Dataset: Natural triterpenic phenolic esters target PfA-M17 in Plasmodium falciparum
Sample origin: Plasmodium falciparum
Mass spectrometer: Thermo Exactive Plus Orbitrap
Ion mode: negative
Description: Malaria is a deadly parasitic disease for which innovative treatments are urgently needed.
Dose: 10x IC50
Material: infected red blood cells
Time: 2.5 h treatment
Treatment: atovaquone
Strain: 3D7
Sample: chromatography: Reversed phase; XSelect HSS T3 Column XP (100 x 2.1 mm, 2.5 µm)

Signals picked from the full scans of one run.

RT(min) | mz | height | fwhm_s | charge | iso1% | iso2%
8.55 | 118.969 | 5.4e5 | 26 | - | - | -
8.57 | 127.001 | 6.7e5 | 23 | - | - | -
8.58 | 116.893 | 2.0e6 | 2 | - | - | -
8.58 | 217.002 | 1.0e6 | 26 | - | - | -
8.58 | 118.890 | 5.3e5 | 5 | - | - | -
8.60 | 89.024 | 4.5e6 | 4 | - | - | -
8.61 | 141.092 | 5.5e5 | 37 | - | - | -
8.63 | 253.059 | 1.1e6 | 6 | 1 | 11 | 35
8.63 | 219.086 | 8.8e5 | 23 | - | - | -
8.64 | 217.082 | 2.8e6 | 7 | 1 | 9 | -
8.64 | 100.040 | 7.8e5 | 24 | - | - | -
8.65 | 307.074 | 1.1e6 | 10 | - | - | -
8.65 | 306.086 | 6.8e5 | 8 | - | - | -
8.66 | 342.052 | 5.6e5 | 12 | - | - | -
8.69 | 217.107 | 5.1e5 | 4 | - | - | -
8.70 | 141.092 | 6.1e5 | 2 | - | - | -
8.74 | 328.057 | 4.1e6 | 13 | 1 | 10 | 4
8.74 | 404.052 | 1.1e6 | 14 | 1 | 11 | 5
8.75 | 322.170 | 6.3e5 | 7 | 1 | 20 | 61
8.76 | 364.034 | 6.3e5 | 8 | 1 | 14 | 35
8.78 | 128.035 | 5.1e5 | 28 | - | - | -
8.80 | 160.061 | 2.4e6 | 6 | 1 | 7 | -
8.83 | 211.073 | 2.2e6 | 25 | - | - | -
8.83 | 195.042 | 1.8e6 | 26 | - | - | -
8.83 | 216.092 | 1.2e6 | 20 | 1 | 9 | 69
8.83 | 213.071 | 7.6e5 | 25 | - | - | -
8.83 | 284.154 | 5.5e5 | 22 | 1 | 15 | 64
8.83 | 134.894 | 5.1e5 | 19 | - | - | -
8.84 | 103.040 | 4.5e6 | 4 | - | - | -
8.84 | 92.928 | 8.5e5 | 21 | - | - | -
8.84 | 118.969 | 6.4e5 | 23 | - | - | -
8.84 | 94.925 | 5.4e5 | 21 | - | - | -
8.85 | 146.982 | 5.5e5 | 21 | - | - | -
8.87 | 168.990 | 5.0e6 | 15 | - | - | -
8.87 | 116.972 | 1.8e6 | 23 | - | - | -
8.88 | 171.027 | 1.1e6 | 23 | - | - | -
8.88 | 273.037 | 1.0e6 | 13 | - | - | -
8.91 | 89.024 | 3.8e6 | 5 | - | - | -
8.93 | 154.928 | 1.1e6 | 22 | - | - | -
8.93 | 196.092 | 7.2e5 | 27 | - | - | -
8.94 | 194.094 | 2.1e6 | 27 | - | - | -
8.96 | 103.040 | 4.9e6 | 9 | - | - | -
8.96 | 116.928 | 7.5e5 | 25 | - | - | -
8.99 | 96.969 | 5.2e6 | 4 | - | - | -
9.02 | 115.040 | 5.9e5 | 12 | - | - | -
9.03 | 103.040 | 4.9e6 | 2 | - | - | -
9.04 | 159.066 | 7.3e5 | 27 | 1 | 9 | -
9.04 | 99.006 | 6.0e5 | 20 | - | - | -
9.05 | 103.040 | 4.9e6 | 8 | - | - | -
9.05 | 127.001 | 1.4e6 | 24 | - | - | -
9.05 | 160.998 | 1.0e6 | 23 | - | - | -
9.05 | 142.020 | 9.1e5 | 25 | 1 | 19 | -
9.08 | 169.048 | 9.8e5 | 20 | 1 | 9 | -
9.09 | 103.040 | 5.2e6 | 4 | 1 | 4 | -
9.09 | 185.042 | 2.2e6 | 21 | 1 | 6 | -
9.09 | 158.118 | 1.9e6 | 23 | 1 | 9 | -
9.09 | 217.107 | 7.4e5 | 28 | - | - | -
9.09 | 181.009 | 6.8e5 | 18 | - | - | -
9.09 | 155.032 | 5.2e5 | 20 | - | - | -
9.10 | 223.019 | 2.9e6 | 21 | - | - | -
9.10 | 219.086 | 1.7e6 | 32 | - | - | -
9.10 | 130.050 | 1.7e6 | 2 | - | - | -
9.10 | 178.972 | 1.6e6 | 21 | - | - | -
9.10 | 174.956 | 7.8e5 | 57 | - | - | -
9.10 | 155.001 | 7.5e5 | 24 | - | - | -
9.10 | 235.118 | 7.0e5 | 32 | 1 | 11 | -
9.10 | 214.181 | 6.4e5 | 24 | - | - | -
9.12 | 143.991 | 1.9e6 | 2 | - | - | -
9.13 | 146.965 | 2.2e6 | 2 | - | - | -
9.14 | 97.965 | 1.4e6 | 3 | - | - | -
9.14 | 119.947 | 1.1e6 | 5 | - | - | -
9.15 | 130.050 | 3.7e6 | 3 | 1 | 6 | 1
9.15 | 88.040 | 5.3e5 | 6 | - | - | -
9.16 | 124.983 | 5.0e6 | 2 | - | - | -
9.16 | 143.991 | 3.0e6 | 2 | - | - | -
9.16 | 99.962 | 5.4e5 | 12 | - | - | -
9.18 | 130.050 | 3.6e6 | 6 | - | - | -
9.20 | 161.913 | 5.5e5 | 10 | - | - | -
9.22 | 159.965 | 7.4e5 | 10 | - | - | -
9.22 | 254.135 | 5.5e5 | 6 | 1 | 8 | -
9.26 | 155.009 | 2.5e6 | 2 | - | - | -
9.26 | 371.119 | 6.2e5 | 7 | 1 | 16 | -
9.27 | 143.991 | 3.0e6 | 11 | 1 | 2 | -
9.27 | 96.969 | 1.7e6 | 4 | - | - | -
9.27 | 97.965 | 1.2e6 | 4 | - | - | -
9.30 | 111.020 | 1.7e6 | 3 | - | - | -
9.30 | 87.008 | 1.5e6 | 3 | - | - | -
9.30 | 188.017 | 1.3e6 | 5 | 1 | 4 | -
9.30 | 119.947 | 9.9e5 | 5 | - | - | -
9.30 | 171.986 | 5.3e5 | 5 | - | - | -
9.30 | 181.947 | 5.2e5 | 6 | - | - | -
9.31 | 308.124 | 1.5e6 | 8 | 1 | 16 | -
9.33 | 111.020 | 2.0e6 | 4 | 1 | 4 | -
9.33 | 87.008 | 1.9e6 | 2 | - | - | -
9.35 | 89.024 | 2.4e6 | 6 | 1 | 3 | -
9.36 | 195.042 | 9.1e5 | 14 | 1 | 7 | 34
9.36 | 160.998 | 7.1e5 | 18 | - | - | -
9.37 | 219.087 | 1.9e6 | 21 | 1 | 10 | -
9.37 | 116.972 | 1.2e6 | 14 | - | - | -
9.37 | 211.074 | 1.1e6 | 18 | 1 | 9 | 35
9.37 | 159.066 | 8.2e5 | 15 | - | - | -
9.37 | 154.928 | 5.8e5 | 14 | - | - | -
9.38 | 171.027 | 8.7e5 | 20 | - | - | -
9.39 | 194.095 | 1.6e6 | 20 | 1 | 9 | 35
9.39 | 115.040 | 8.5e5 | 11 | 1 | 6 | -
9.40 | 96.969 | 4.2e6 | 9 | - | - | -
9.40 | 89.024 | 2.3e6 | 2 | - | - | -
9.40 | 178.972 | 1.7e6 | 10 | 1 | 3 | -
9.40 | 127.001 | 1.4e6 | 15 | 1 | 4 | -
9.41 | 141.092 | 7.3e5 | 30 | - | - | -
9.45 | 121.031 | 7.0e5 | 16 | - | - | -
9.46 | 169.011 | 1.7e6 | 8 | - | - | -
9.46 | 169.048 | 1.3e6 | 20 | - | - | -
9.46 | 155.032 | 6.7e5 | 20 | - | - | -
9.47 | 181.009 | 9.6e5 | 19 | - | - | -
9.47 | 116.928 | 7.5e5 | 20 | - | - | -
9.48 | 158.118 | 3.5e6 | 11 | 1 | 9 | -
9.48 | 223.019 | 3.3e6 | 20 | 1 | 7 | -
9.48 | 185.042 | 2.9e6 | 21 | - | - | -
9.48 | 201.025 | 1.2e6 | 15 | - | - | -
9.49 | 87.008 | 5.3e6 | 3 | 1 | 3 | -
9.49 | 89.024 | 2.3e6 | 6 | - | - | -
9.49 | 156.990 | 1.4e6 | 16 | 1 | 5 | 8
9.49 | 155.001 | 9.5e5 | 17 | - | - | -
9.49 | 110.975 | 6.1e5 | 5 | - | - | -
9.50 | 218.139 | 4.7e6 | 21 | 1 | 11 | -
9.50 | 100.040 | 1.2e6 | 15 | 1 | 5 | -
9.50 | 217.107 | 9.2e5 | 26 | - | - | -
9.52 | 214.181 | 2.8e6 | 11 | - | - | -
9.56 | 267.065 | 5.4e5 | 8 | 1 | 9 | -
9.57 | 214.181 | 3.6e6 | 3 | - | - | -
9.57 | 217.002 | 3.2e6 | 21 | 1 | 7 | 1
9.57 | 201.025 | 1.2e6 | 3 | - | - | -
9.58 | 300.135 | 1.0e6 | 7 | 1 | 16 | 65
9.58 | 299.005 | 5.7e5 | 20 | 1 | 10 | -
9.60 | 200.165 | 3.5e6 | 16 | 1 | 12 | -
9.60 | 313.080 | 1.7e6 | 11 | 1 | 9 | -
9.61 | 214.181 | 4.3e6 | 6 | - | - | -
9.61 | 230.175 | 7.6e5 | 22 | - | - | -
9.62 | 169.011 | 3.2e6 | 13 | 1 | 6 | 1
9.64 | 213.038 | 7.3e5 | 8 | 1 | 8 | -
9.65 | 218.139 | 3.2e6 | 2 | - | - | -
9.65 | 197.006 | 1.3e6 | 6 | 1 | 7 | -
9.73 | 141.016 | 3.9e6 | 2 | - | - | -
9.75 | 993.653 | 3.0e6 | 7 | 2 | 74 | -
9.76 | 540.052 | 2.5e6 | 9 | 1 | 16 | 4
9.76 | 601.076 | 8.2e5 | 7 | 2 | 39 | -
9.82 | 218.139 | 3.1e6 | 10 | - | - | -
9.82 | 200.165 | 2.6e6 | 3 | - | - | -
9.83 | 201.025 | 1.2e6 | 4 | - | - | -
9.87 | 218.139 | 3.5e6 | 6 | - | - | -
9.87 | 217.002 | 3.0e6 | 4 | - | - | -
9.88 | 213.017 | 1.6e6 | 4 | - | - | -
9.90 | 200.165 | 4.0e6 | 4 | - | - | -
9.90 | 158.118 | 3.0e6 | 4 | - | - | -
9.91 | 223.019 | 2.3e6 | 5 | - | - | -
9.93 | 213.017 | 2.0e6 | 5 | 1 | 5 | -
9.93 | 469.063 | 6.0e5 | 7 | 1 | 14 | -
9.94 | 306.076 | 6.1e5 | 36 | 1 | 11 | -
9.95 | 194.095 | 6.3e5 | 28 | 1 | 8 | 34
9.97 | 223.019 | 2.6e6 | 4 | 1 | 8 | -
9.97 | 178.972 | 1.2e6 | 9 | - | - | -
9.97 | 352.063 | 5.8e5 | 8 | 1 | 13 | 9
9.98 | 155.001 | 5.4e5 | 38 | - | - | -
9.99 | 200.165 | 4.6e6 | 11 | 1 | 12 | -
9.99 | 169.048 | 1.1e6 | 37 | 1 | 7 | -
9.99 | 156.990 | 7.5e5 | 38 | - | - | -
9.99 | 181.009 | 7.0e5 | 35 | - | - | -
9.99 | 127.001 | 5.5e5 | 38 | - | - | -
9.99 | 276.217 | 5.2e5 | 80 | - | - | -
10.00 | 320.091 | 2.5e6 | 8 | 1 | 12 | 4
10.05 | 217.002 | 3.2e6 | 22 | - | - | -
10.05 | 230.175 | 1.1e6 | 34 | - | - | -
10.05 | 282.168 | 6.6e5 | 30 | 1 | 15 | -
10.07 | 173.002 | 1.4e6 | 7 | 1 | 6 | 5
10.09 | 215.184 | 4.8e6 | 7 | - | - | -
10.15 | 245.113 | 1.3e6 | 10 | 1 | 12 | 3
10.18 | 339.039 | 3.2e6 | 16 | 1 | 8 | 4
10.18 | 158.025 | 2.4e6 | 18 | - | - | -
10.18 | 174.956 | 6.7e5 | 41 | - | - | -
10.20 | 200.165 | 4.0e6 | 7 | - | - | -
10.23 | 144.030 | 7.2e5 | 7 | - | - | -
10.27 | 405.030 | 1.3e6 | 7 | 1 | 12 | -
10.27 | 421.004 | 8.6e5 | 8 | 1 | 11 | -
10.27 | 373.306 | 7.0e5 | 35 | 1 | 23 | -
10.27 | 312.157 | 6.2e5 | 33 | 1 | 15 | -
10.27 | 451.351 | 5.2e5 | 26 | - | - | -
10.28 | 429.368 | 7.0e5 | 27 | 1 | 27 | -
10.28 | 647.063 | 6.9e5 | 5 | 1 | 22 | -
10.31 | 243.027 | 2.1e6 | 8 | 1 | 7 | -
10.33 | 217.002 | 3.0e6 | 4 | - | - | -
10.34 | 223.019 | 2.4e6 | 6 | - | - | -
10.38 | 310.168 | 1.0e6 | 30 | - | - | -
10.38 | 298.163 | 5.3e5 | 33 | - | - | -
10.38 | 378.186 | 5.2e5 | 33 | - | - | -
10.39 | 276.198 | 5.1e6 | 31 | 1 | 13 | 1
10.39 | 217.002 | 2.9e6 | 5 | - | - | -
10.39 | 223.019 | 2.6e6 | 5 | - | - | -
10.39 | 185.042 | 2.3e6 | 38 | 1 | 7 | -
10.39 | 155.032 | 1.1e6 | 14 | 1 | 6 | -
